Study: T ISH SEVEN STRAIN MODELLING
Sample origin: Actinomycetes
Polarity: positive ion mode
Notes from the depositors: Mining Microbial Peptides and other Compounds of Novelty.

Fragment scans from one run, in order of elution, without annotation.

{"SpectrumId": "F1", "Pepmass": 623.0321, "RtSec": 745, "MZ": [540.0057,623.0322,477.9893,558.0159,475.9923,393.9695,455.9851,415.9705,413.9757,541.0102,331.9529,351.9582,289.9431,287.9447,291.9399,373.9683,457.9825,416.9619,353.9553,478.9920,311.9504,269.9359,494.0061,329.9598,352.9443], "rel": [999,973,370,359,265,200,176,167,148,126,117,102,70,61,58,54,51,51,49,47,46,43,43,42,42]}

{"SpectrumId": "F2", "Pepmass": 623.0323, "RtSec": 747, "MZ": [540.0062,623.0317,477.9897,558.0174,393.9694,475.9938,455.9890,413.9739,415.9727,541.0074,331.9529,289.9425,351.9597,329.9583,457.9797,269.9366,287.9484,353.9535,478.9817,291.9392,395.9682], "rel": [999,916,354,346,247,247,186,172,163,130,116,67,65,53,53,48,48,43,43,43,40]}

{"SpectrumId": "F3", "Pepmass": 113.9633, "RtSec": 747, "MZ": [96.0765,107.0588,108.0615], "rel": [999,868,818]}

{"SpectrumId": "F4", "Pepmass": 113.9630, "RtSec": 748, "MZ": [108.0670,104.9483,107.0636,100.0036,106.9450], "rel": [999,361,294,253,187]}

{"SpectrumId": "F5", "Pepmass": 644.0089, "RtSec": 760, "MZ": [644.0077,602.0322,187.9834,516.3770,250.9559,238.9109,336.8018,609.6613,278.9095,260.9412,250.9322,434.8986,514.7604,215.9253,284.9236,352.8338,415.9825,604.0002,223.9331,266.9109,268.9475,572.3439,461.8115,537.1397,264.9129,365.8261,313.9422,450.7758], "rel": [999,223,112,107,105,93,93,92,89,88,84,82,82,78,78,78,76,76,75,74,74,73,71,71,70,70,69,69]}

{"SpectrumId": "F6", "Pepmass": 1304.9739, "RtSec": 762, "MZ": [701.9610,683.9586,702.9631,582.0196,703.9719,685.9595,681.9554,711.9512,622.0225,266.9016,684.0270,684.9683,583.0400,602.0385,724.9901,603.0518,834.1501,704.9622,706.9754,726.9879,498.9628,646.4918,338.8430,557.9036,284.9244,705.0056,702.5275,856.3254], "rel": [999,398,274,203,202,182,175,156,122,102,102,81,76,69,65,64,64,63,63,62,61,61,60,59,59,59,58,58]}

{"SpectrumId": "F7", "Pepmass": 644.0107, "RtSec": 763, "MZ": [644.0111,602.0248,622.0264,250.9346,540.0031,558.7477,477.9850,334.9586,278.9009,283.0752,322.8177,278.0344,435.1735,353.0078,471.7436,341.2328,364.1506,266.9110,262.9988,284.9265,282.8742,302.8318,413.9079,479.1709,486.2209,232.9347,390.8441,429.7657], "rel": [999,354,199,141,112,109,94,88,87,87,83,79,79,77,74,73,70,69,68,68,65,65,65,65,65,64,64,64]}

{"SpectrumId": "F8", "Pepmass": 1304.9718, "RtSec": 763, "MZ": [701.9620,683.9571,703.9522,622.0145,685.9545,582.0129,681.9589,711.9484,561.0045,602.0217,684.9421,713.9611,637.9362,665.9302,704.9518,702.9721,262.9340,254.8818,685.9190,645.9435,663.9343,790.6910,496.9764,609.1832,561.9855,619.9500,414.8750,712.9741], "rel": [999,326,282,175,169,165,138,129,121,115,89,86,85,81,75,72,59,58,57,55,55,54,51,49,48,48,46,46]}

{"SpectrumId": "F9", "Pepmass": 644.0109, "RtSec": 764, "MZ": [644.0051,602.0146,622.0218,210.9233,372.2337,204.0290,177.9866,556.6722,385.9989,469.8177,444.8380,625.7137,412.7859,308.9292,351.9660,373.9577,529.0963,229.8885,426.2143,502.7693,602.9691,250.9477,447.1409,620.7236,147.9430,169.0166,603.0488,233.9236], "rel": [999,294,191,92,92,87,76,76,72,70,64,64,63,62,62,62,62,61,61,61,61,60,60,60,59,59,59,57]}

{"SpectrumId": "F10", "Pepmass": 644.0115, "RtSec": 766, "MZ": [644.0103,602.0140,250.9387,323.8383,434.2373,455.9811,214.9172,504.7836,244.8651,316.8021,619.8919,622.0500,198.9424,210.9228,461.4120,336.7545,434.7073,439.8307,469.3311,518.7117,453.9901,395.9440,504.2177,123.0772,238.9908,195.0393,566.8289,132.9726], "rel": [999,273,144,119,103,101,95,93,90,84,84,84,82,81,81,80,77,77,77,77,76,75,75,72,71,70,70,68]}

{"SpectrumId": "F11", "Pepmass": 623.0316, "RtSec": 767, "MZ": [540.0063,623.0316,477.9890,558.0175,393.9701,475.9935,455.9869,413.9765,415.9730,331.9539,541.0099,351.9603,289.9433,457.9813,333.9488,395.9657,329.9597,478.9837,353.9561,559.0196,290.9278,291.9394,269.9364,373.9637], "rel": [999,878,395,358,259,257,235,194,153,145,112,87,80,71,58,58,54,53,52,50,50,47,45,43]}

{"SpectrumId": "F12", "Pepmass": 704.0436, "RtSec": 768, "MZ": [644.0033,645.0168,602.0222,622.0321,286.9593,695.9771,362.8897,188.9164,582.0054,456.0155,610.7174,677.9824,475.7292,300.9964,582.6973,250.9474,320.9559,550.3848,605.7152,362.2298,585.1320,684.6523,284.9172,355.0601,523.6954,541.0026,424.7176,244.9263], "rel": [999,178,117,115,81,78,77,75,70,69,68,68,64,61,61,57,56,56,56,55,54,52,51,51,51,51,50,49]}

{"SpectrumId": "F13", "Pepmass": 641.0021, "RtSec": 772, "MZ": [602.0233,641.0024,603.0183,540.0057,484.7605,214.9195,637.9664,264.9076,350.8721,631.5161,507.7928,622.0233,555.8992,575.7638,137.0010,504.7119,566.2831,211.1462,572.9266,582.9306,515.1879,575.5115,601.9527,125.9788,520.8173,543.3774,254.8912,371.9858], "rel": [999,636,352,328,247,239,200,194,191,189,172,172,166,166,164,164,161,158,147,147,142,142,142,139,136,136,133,133]}

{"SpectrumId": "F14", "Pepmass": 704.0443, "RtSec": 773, "MZ": [644.0106,645.0151,622.0328,602.0117,685.9760,106.0409,540.7067,549.6595,516.8091,371.1056,463.8152,632.7375,133.9709,564.6492,394.2596,467.7835,331.8156,540.9698,694.9491,678.9169,560.2667,294.9239,570.7951,562.3774], "rel": [999,238,137,122,116,91,86,77,75,74,74,74,71,71,70,70,69,69,67,65,64,61,57,56]}

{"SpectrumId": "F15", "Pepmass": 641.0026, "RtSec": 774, "MZ": [602.0204,603.0148,542.0305,637.9971,311.3315,457.9916,468.6633,540.0052,398.7870,479.2067,572.7469,617.7474,320.9842,591.9664,455.9859,331.9799,464.7612,504.9019,580.6297,632.7441,105.0674,240.9085,356.9531,401.8321,510.9860,282.8891,326.8763,508.8114], "rel": [999,419,217,155,150,147,145,142,137,132,132,132,130,130,127,125,125,122,122,122,120,120,117,117,115,110,110,110]}

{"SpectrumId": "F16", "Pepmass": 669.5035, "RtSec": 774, "MZ": [622.0330,540.0060,623.0430,624.0229,477.9892,455.9837,602.0138,332.8449,405.3242,491.7068], "rel": [999,169,148,75,57,53,46,43,42,42]}

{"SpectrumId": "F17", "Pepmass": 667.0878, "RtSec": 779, "MZ": [622.0558,622.0209,623.0171,623.0714,478.0168,540.0466,540.0189,457.9797,455.9848,475.9951,219.0098,578.8874,285.9765,448.8294,539.9916,603.9385,602.9842,539.9698,621.8004,391.3857,421.8372,557.9995,621.9376,399.9456,477.7312,469.6567,457.9319,125.9802], "rel": [999,724,307,180,141,120,112,98,92,89,87,85,74,68,67,66,65,64,64,62,60,60,58,56,55,55,54,49]}

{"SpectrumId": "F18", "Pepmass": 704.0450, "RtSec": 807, "MZ": [644.0163,602.0233,645.0222,685.9738,622.0803,134.9995,204.0495,615.2296,455.9847,622.0276,359.0287,543.8955,552.7312,638.0115,647.9440,545.0224,582.0206], "rel": [999,369,139,93,86,79,79,79,75,68,63,63,58,57,56,54,53]}

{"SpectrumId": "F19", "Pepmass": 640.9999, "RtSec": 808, "MZ": [602.0273,518.0027,521.7283,538.0082,539.8426,542.2521,640.9987,391.0072,301.1385,459.9622,511.8686,464.8811,447.0096,364.8415,540.9963,195.1122,393.9883,421.7465,479.9841], "rel": [999,248,208,180,170,153,153,148,143,143,140,135,125,123,123,115,115,113,108]}

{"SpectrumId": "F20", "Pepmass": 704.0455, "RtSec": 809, "MZ": [644.0106,602.0170,622.0285,678.9888,603.0405,182.9913,686.2977,437.9837,645.0242,698.0035], "rel": [999,173,86,67,62,60,60,59,51,51]}

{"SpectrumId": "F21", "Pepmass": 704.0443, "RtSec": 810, "MZ": [644.0153,645.0096,685.9715,602.0294,274.9494,381.0856,393.9698,193.1246,517.9783,300.9727,296.8080,427.9878,603.0300,600.0253,414.1509,311.0142,318.9794,575.9343,601.1123], "rel": [999,306,146,129,68,67,62,61,61,55,48,48,48,47,46,44,44,43,42]}

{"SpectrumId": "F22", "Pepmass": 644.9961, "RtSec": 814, "MZ": [603.0628,640.9398,622.0497,225.0110,603.0271,562.9807,238.9352,357.9104,548.8318,248.9258,407.1096,631.5342,303.9705,378.9628,602.0344,449.0333,370.9752], "rel": [999,876,849,821,821,807,794,794,739,726,726,726,712,698,698,657,630]}

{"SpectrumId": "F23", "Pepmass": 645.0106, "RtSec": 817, "MZ": [645.0015,602.0018,603.0165,222.9883,464.7729,621.0359,456.9698,298.9465,583.0549,443.9323,343.9098,559.2544,333.0305,389.9235,602.0986,432.9795,363.8315], "rel": [999,617,371,222,219,215,207,203,203,195,191,187,176,176,176,172,168]}

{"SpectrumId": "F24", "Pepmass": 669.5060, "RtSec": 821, "MZ": [622.0299,602.0129,172.0367,402.0417,306.9408,623.0204,584.9904,539.9899,132.1044,415.9621,499.9984,450.8349,478.8436,387.0169,541.0096], "rel": [999,116,112,102,94,81,76,75,66,62,62,61,61,58,55]}

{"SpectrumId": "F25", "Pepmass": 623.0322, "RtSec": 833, "MZ": [540.0076,623.0324,477.9920,558.0195,475.9939,455.9879,393.9735,413.9777,415.9746,331.9529,541.0077,457.9870,351.9618,289.9458,395.9668,478.9968,373.9674,287.9509,269.9364,290.9306,309.9509,291.9409,559.0142,353.9521,333.9509,371.9732], "rel": [999,883,411,307,256,250,245,153,139,126,122,90,80,73,70,54,53,53,49,46,46,46,44,43,42,40]}

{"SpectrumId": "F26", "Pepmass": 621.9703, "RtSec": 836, "MZ": [540.0101,477.9924,558.0197,475.9971,393.9695,455.9873,413.9794,331.9565,539.9372,415.9761,351.9594,541.0142,289.9425,457.9833,269.9369,291.9376,478.9859,333.9486,477.9292,125.9902,395.9722,373.9624,353.9550,311.9474,290.9270,287.9452,329.9580,559.0245], "rel": [999,380,341,276,224,214,142,136,134,129,122,114,79,68,64,62,59,56,56,54,50,50,49,49,48,46,45,43]}

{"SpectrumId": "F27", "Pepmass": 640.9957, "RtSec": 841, "MZ": [602.0114,641.0028,548.0390,562.0068,252.9928,453.9891,470.0672,603.0012,316.0323,604.0159,354.9158,393.9640,463.0235,572.8737], "rel": [999,298,271,245,215,211,204,204,192,185,173,173,173,162]}
